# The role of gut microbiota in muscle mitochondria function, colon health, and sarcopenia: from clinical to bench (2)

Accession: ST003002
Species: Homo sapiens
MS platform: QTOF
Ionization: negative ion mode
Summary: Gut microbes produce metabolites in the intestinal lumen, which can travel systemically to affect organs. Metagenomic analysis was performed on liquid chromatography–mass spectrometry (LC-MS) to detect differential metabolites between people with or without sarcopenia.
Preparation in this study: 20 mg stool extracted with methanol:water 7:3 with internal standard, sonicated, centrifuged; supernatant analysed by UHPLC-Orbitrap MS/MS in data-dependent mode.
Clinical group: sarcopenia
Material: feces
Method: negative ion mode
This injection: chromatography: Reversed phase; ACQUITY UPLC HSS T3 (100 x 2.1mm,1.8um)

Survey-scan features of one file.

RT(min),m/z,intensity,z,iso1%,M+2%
2.36,231.087,9.2e2,-,-,-
2.36,329.873,6.1e2,-,-,-
2.36,192.958,2.7e2,-,-,-
2.37,327.876,6.8e2,-,-,-
2.37,81.035,6.6e2,-,-,-
2.37,243.135,6.3e2,-,-,-
2.37,93.035,5.7e2,-,-,-
2.37,168.030,4.8e2,-,-,-
2.38,187.098,9.4e2,-,-,-
2.38,117.055,4.0e2,-,-,-
2.38,467.095,3.0e2,-,-,-
2.39,331.118,4.9e2,-,-,-
2.39,243.088,3.3e2,-,-,-
2.40,153.019,1.1e3,-,-,-
2.40,251.095,6.5e2,-,-,-
2.40,494.114,4.4e2,-,-,-
2.40,277.883,4.1e2,-,-,-
2.40,295.083,3.5e2,-,-,-
2.40,101.061,1.2e3,-,-,-
2.40,83.051,1.1e3,-,-,-
2.40,210.041,7.9e2,-,-,-
2.40,216.049,6.4e2,-,-,-
2.40,213.075,5.6e2,-,-,-
2.40,279.979,5.1e2,-,-,-
2.40,229.156,4.6e2,-,-,-
2.40,307.889,3.1e2,-,-,-
2.41,257.932,1.2e3,-,-,-
2.41,113.061,7.9e2,-,-,-
2.41,316.061,5.7e2,-,-,-
2.41,251.021,5.0e2,-,-,-
2.41,656.166,4.7e2,-,-,-
2.41,534.169,4.5e2,-,-,-
2.41,352.039,4.3e2,-,-,-
2.41,285.132,3.8e2,-,-,-
2.41,177.845,2.7e2,-,-,-
2.42,291.913,1.0e3,-,-,-
2.42,293.910,9.0e2,-,-,-
2.42,304.025,4.9e2,-,-,-
2.42,413.108,4.7e2,-,-,-
2.42,107.015,3.9e2,-,-,-
2.42,223.840,3.0e2,-,-,-
2.43,200.030,9.9e2,-,-,-
2.43,378.917,4.5e2,-,-,-
2.43,211.061,3.5e2,-,-,-
2.44,187.061,8.7e2,-,-,-
2.44,393.893,3.3e2,-,-,-
2.45,157.087,5.5e2,-,-,-
2.45,224.827,3.9e2,-,-,-
2.45,201.076,3.8e2,-,-,-
2.45,629.148,3.2e2,-,-,-
2.45,201.802,3.6e2,-,-,-
2.46,209.949,5.0e2,-,-,-
2.47,491.139,4.1e2,-,-,-
2.47,80.966,2.6e2,-,-,-
2.48,493.154,4.5e2,-,-,-
2.49,99.046,7.1e2,-,-,-
2.49,399.088,4.9e2,-,-,-
2.49,498.144,3.9e2,-,-,-
2.50,397.090,1.3e3,-,-,-
2.50,361.113,1.3e3,-,-,-
2.50,145.862,4.0e2,-,-,-
2.50,461.128,1.1e3,-,-,-
2.50,291.988,4.1e2,-,-,-
2.50,195.933,2.7e2,-,-,-
2.51,258.051,7.8e2,-,-,-
2.51,222.077,5.8e2,-,-,-
2.51,365.133,5.4e2,-,-,-
2.51,223.841,3.9e2,-,-,-
2.51,192.031,3.3e2,-,-,-
2.51,433.134,2.6e2,-,-,-
2.52,284.113,6.4e2,-,-,-
2.52,309.060,2.9e2,-,-,-
2.53,269.915,5.0e2,-,-,-
2.53,124.891,3.7e2,-,-,-
2.54,188.035,1.2e3,-,-,-
2.54,172.098,8.3e2,-,-,-
2.54,243.897,3.3e2,-,-,-
2.55,222.830,5.4e2,-,-,-
2.55,199.061,4.3e2,-,-,-
2.55,192.958,3.5e2,-,-,-
2.55,139.873,2.6e2,-,-,-
2.55,229.118,7.1e2,-,-,-
2.55,189.858,4.5e2,-,-,-
2.55,453.197,3.9e2,-,-,-
2.55,220.846,2.4e2,-,-,-
2.56,174.020,5.2e2,-,-,-
2.56,329.207,3.5e2,-,-,-
2.57,201.888,3.2e2,-,-,-
2.58,443.124,4.0e2,-,-,-
2.58,335.124,3.7e2,-,-,-
2.59,94.030,1.2e3,-,-,-
2.59,387.018,5.7e2,-,-,-
2.59,207.114,4.1e2,-,-,-
2.59,165.913,3.8e2,-,-,-
2.59,237.124,3.8e2,-,-,-
2.59,397.149,3.6e2,-,-,-
2.60,274.039,1.1e3,-,-,-
2.60,384.213,5.3e2,-,-,-
2.60,249.086,4.7e2,-,-,-
2.60,287.077,4.3e2,-,-,-
